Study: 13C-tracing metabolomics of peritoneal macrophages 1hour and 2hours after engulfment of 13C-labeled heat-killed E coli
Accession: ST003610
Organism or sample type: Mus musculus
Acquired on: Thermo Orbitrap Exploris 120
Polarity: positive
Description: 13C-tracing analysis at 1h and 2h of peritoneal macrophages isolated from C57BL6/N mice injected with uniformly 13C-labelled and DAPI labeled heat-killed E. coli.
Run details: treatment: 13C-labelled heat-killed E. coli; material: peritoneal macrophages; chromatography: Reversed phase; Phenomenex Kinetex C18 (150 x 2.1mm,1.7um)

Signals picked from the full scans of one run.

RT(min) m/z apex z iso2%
0.03 77.999 2.2e5 - -
0.05 118.528 2.1e5 - -
0.05 158.961 6.5e5 - -
0.06 112.967 3.8e4 - -
0.07 98.014 2.8e5 - -
0.08 81.521 9.6e5 - -
0.08 77.999 1.9e5 - -
0.09 181.996 7.4e4 - -
0.11 90.507 4.4e5 - -
0.12 98.515 3.8e4 - -
0.12 89.008 1.4e5 - -
0.14 184.986 3.4e5 - -
0.14 101.012 4.7e4 - -
0.15 90.507 4.6e5 - -
0.15 90.009 1.5e5 - -
0.15 100.510 8.2e5 - -
0.16 184.986 3.7e5 - -
0.16 100.510 9.4e5 - -
0.17 120.526 3.7e4 - -
0.18 102.034 5.5e5 - -
0.18 112.520 5.2e4 - -
0.19 110.020 9.6e5 - -
0.20 119.086 1.9e5 - -
0.20 91.505 1.9e5 - -
0.20 92.504 3.6e4 - -
0.21 112.520 5.5e4 - -
0.21 186.981 1.6e5 - -
0.21 88.004 3.7e4 - -
0.21 117.960 6.9e4 - -
0.22 109.515 4.1e4 - -
0.22 201.008 2.3e5 - -
0.23 141.114 2.8e5 - -
0.23 101.012 5.9e4 - -
0.23 133.975 3.8e4 - -
0.23 101.509 1.4e5 - -
0.24 202.078 7.3e5 - -
0.24 108.518 1.1e5 - -
0.24 112.018 6.1e5 - -
0.25 148.977 2.0e5 - -
0.25 113.017 9.0e4 - -
0.26 81.521 9.1e5 - -
0.26 90.507 5.3e5 - -
0.26 100.014 1.4e5 - -
0.26 112.018 5.9e5 - -
0.26 102.034 5.3e5 - -
0.27 241.884 4.2e4 - -
0.28 184.986 4.0e5 - -
0.28 115.964 1.5e5 - -
0.28 161.970 7.7e4 - -
0.28 141.114 2.6e5 - -
0.29 100.510 9.5e5 - -
0.29 81.521 8.8e5 - -
0.29 140.996 5.9e4 - -
0.29 112.520 5.5e4 - -
0.30 101.011 4.3e4 - -
0.30 78.999 5.2e4 - -
0.30 176.972 4.9e5 - -
0.31 100.510 8.5e5 - -
0.31 68.994 8.5e4 - -
0.31 275.889 4.6e4 - -
0.31 184.986 3.5e5 - -
0.32 81.521 8.8e5 - -
0.32 282.910 5.5e4 - -
0.33 99.531 3.0e5 - -
0.34 149.956 8.8e4 - -
0.35 100.510 8.6e5 - -
0.36 99.531 3.2e5 - -
0.37 303.884 8.3e4 - -
0.37 110.020 9.2e5 - -
0.37 113.964 6.1e5 - -
0.37 119.086 2.0e5 - -
0.38 148.977 2.4e5 - -
0.38 156.966 1.3e5 - -
0.39 90.507 4.6e5 - -
0.39 101.012 5.8e4 - -
0.40 81.521 9.0e5 - -
0.40 112.018 5.5e5 - -
0.40 159.962 5.3e4 - -
0.40 219.019 5.3e4 - -
0.40 112.520 4.8e4 - -
0.41 182.985 7.0e5 - -
0.41 118.528 1.6e5 - -
0.42 99.531 3.5e5 - -
0.42 102.034 4.9e5 - -
0.42 227.983 4.1e4 - -
0.43 159.969 3.2e5 - -
0.43 202.078 7.6e5 - -
0.44 101.012 4.7e4 - -
0.44 146.961 6.9e4 - -
0.44 184.961 5.7e4 - -
0.45 110.020 9.2e5 - -
0.46 81.521 8.9e5 - -
0.46 101.011 4.4e4 - -
0.47 254.949 4.2e4 - -
0.47 236.939 7.5e4 - -
0.48 90.507 4.1e5 - -
0.48 158.964 5.0e4 - -
0.48 130.967 2.3e5 - -
0.48 118.086 1.8e5 - -
0.48 113.964 6.0e5 - -
0.48 156.966 1.4e5 - -
0.49 128.951 1.8e5 - -
0.49 204.967 1.2e5 - -
0.49 82.022 4.3e4 - -
0.50 199.988 2.9e5 - -
0.50 101.012 5.1e4 - -
0.50 81.521 9.0e5 - -
0.50 202.078 7.5e5 - -
0.50 148.977 2.5e5 - -
0.50 112.520 5.0e4 - -
0.51 186.956 7.7e5 - -
0.52 171.993 3.5e5 - -
0.52 169.977 1.1e5 - -
0.52 203.223 6.6e4 - -
0.52 201.008 3.2e5 - -
0.53 176.972 5.5e5 - -
0.53 110.522 8.9e4 - -
0.53 110.020 9.2e5 - -
0.53 146.165 4.0e4 - -
0.53 73.532 4.5e5 - -
0.54 95.044 2.3e5 - -
0.54 94.545 1.4e5 - -
0.54 84.036 3.8e4 - -
0.54 142.590 4.7e4 - -
0.55 143.997 6.0e5 - -
0.55 74.531 4.7e5 - -
0.55 113.090 4.6e5 - -
0.55 74.032 4.4e5 - -
0.55 110.542 3.6e5 - -
0.55 82.022 2.7e5 - -
0.55 103.561 2.3e5 - -
0.55 111.550 2.0e5 - -
0.55 99.034 1.2e5 - -
0.55 143.959 8.4e4 - -
0.55 90.028 6.9e4 - -
0.55 103.055 5.9e4 - -
0.55 103.552 5.8e4 - -
0.55 91.524 5.2e4 - -
0.55 225.912 5.1e4 - -
0.55 82.039 4.4e4 - -
0.55 168.444 3.7e4 - -
0.55 95.044 7.5e5 - -
0.55 123.040 7.1e5 1 17
0.55 94.546 6.3e5 - -
0.55 110.009 6.2e5 1 12
0.55 102.553 6.0e5 - -
0.55 74.032 4.3e5 - -
0.55 91.543 4.1e5 - -
0.55 94.547 3.5e5 - -
0.55 152.036 3.3e5 - -
0.55 100.025 2.0e5 - -
0.55 74.033 1.9e5 - -
0.55 242.000 1.8e5 1 28
0.55 239.967 1.7e5 - -
0.55 97.992 1.6e5 - -
0.55 250.960 1.3e5 1 -
0.55 257.977 1.2e5 - -
0.55 129.020 1.2e5 - -
0.55 272.942 1.1e5 - -
0.55 244.947 1.1e5 - -
0.55 146.030 1.1e5 - -
0.55 265.016 1.0e5 - -
0.55 156.593 9.3e4 - -
0.55 96.553 8.0e4 - -
0.55 227.945 7.8e4 - -
0.55 155.003 7.7e4 - -
0.55 185.023 7.1e4 - -
0.55 243.922 6.7e4 - -
0.55 255.939 6.3e4 - -
0.55 103.053 6.2e4 - -
0.55 70.514 6.1e4 - -
0.55 333.003 6.1e4 - -
0.55 95.546 5.7e4 - -
0.55 211.984 5.5e4 - -
0.55 266.938 5.5e4 - -
0.55 92.541 5.1e4 - -
0.55 310.170 4.9e4 3 -
0.55 325.964 4.8e4 - -
0.55 253.011 4.8e4 - -
0.55 271.917 4.7e4 - -
0.55 255.944 4.6e4 - -
0.55 101.012 4.4e4 - -
0.55 104.560 4.1e4 - -
0.55 69.070 4.0e4 - -
0.55 232.928 3.8e4 - -
0.55 170.066 3.7e4 - -
0.56 167.013 9.0e5 1 -
0.56 91.028 7.5e5 - -
0.56 110.020 6.3e5 - -
0.56 95.061 4.9e5 - -
0.56 184.986 4.3e5 1 -
0.56 88.023 3.9e5 - -
0.56 111.039 2.3e5 - -
0.56 169.046 2.2e5 1 16
0.56 102.536 2.1e5 - -
0.56 92.522 2.0e5 - -
0.56 141.051 1.7e5 - -
0.56 235.000 1.7e5 - -
0.56 84.960 1.5e5 - -
0.56 72.028 1.3e5 - -
